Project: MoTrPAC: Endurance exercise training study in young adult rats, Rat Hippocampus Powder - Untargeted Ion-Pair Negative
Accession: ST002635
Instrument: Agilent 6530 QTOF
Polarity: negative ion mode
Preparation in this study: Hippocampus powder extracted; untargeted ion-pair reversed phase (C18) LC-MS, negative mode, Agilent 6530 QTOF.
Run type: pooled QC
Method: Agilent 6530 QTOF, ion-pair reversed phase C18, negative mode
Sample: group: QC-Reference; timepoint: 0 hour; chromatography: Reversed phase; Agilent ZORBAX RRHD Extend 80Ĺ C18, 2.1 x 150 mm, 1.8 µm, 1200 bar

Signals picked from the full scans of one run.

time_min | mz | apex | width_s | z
13.15 | 639.037 | 1.2e3 | 9 | -
13.15 | 675.026 | 1.2e3 | 24 | -
13.15 | 825.039 | 1.1e3 | 6 | -
13.15 | 797.042 | 1.1e3 | 16 | -
13.15 | 853.031 | 9.1e2 | 11 | -
13.15 | 831.054 | 8.3e2 | 6 | -
13.15 | 621.027 | 8.0e2 | 15 | -
13.15 | 656.052 | 7.9e2 | 6 | -
13.15 | 937.047 | 7.7e2 | 11 | -
13.15 | 923.038 | 7.0e2 | 13 | -
13.15 | 909.038 | 6.4e2 | 7 | -
13.15 | 658.039 | 6.4e2 | 6 | -
13.15 | 921.040 | 6.2e2 | 7 | -
13.17 | 378.154 | 1.9e3 | 7 | -
13.17 | 375.179 | 1.8e3 | 6 | -
13.17 | 785.042 | 1.5e3 | 13 | -
13.17 | 857.054 | 1.3e3 | 6 | -
13.17 | 659.042 | 1.3e3 | 11 | -
13.17 | 356.172 | 1.3e3 | 6 | -
13.17 | 623.033 | 1.1e3 | 20 | -
13.17 | 839.049 | 1.1e3 | 5 | -
13.17 | 641.042 | 1.0e3 | 7 | -
13.17 | 893.042 | 8.7e2 | 14 | -
13.17 | 856.049 | 8.7e2 | 10 | -
13.17 | 401.338 | 8.1e2 | 18 | -
13.17 | 571.027 | 8.1e2 | 17 | -
13.19 | 783.032 | 1.4e3 | 22 | -
13.19 | 837.057 | 1.2e3 | 5 | -
13.19 | 629.038 | 1.0e3 | 21 | -
13.19 | 873.037 | 9.3e2 | 9 | -
13.19 | 718.049 | 7.4e2 | 7 | -
13.19 | 545.043 | 6.2e2 | 8 | -
13.20 | 787.040 | 1.5e3 | 16 | -
13.20 | 811.047 | 1.2e3 | 7 | -
13.20 | 919.043 | 1.1e3 | 17 | -
13.20 | 765.045 | 1.1e3 | 17 | -
13.20 | 597.031 | 1.0e3 | 9 | -
13.20 | 881.040 | 9.8e2 | 10 | -
13.20 | 635.040 | 9.1e2 | 7 | -
13.20 | 710.038 | 9.0e2 | 10 | -
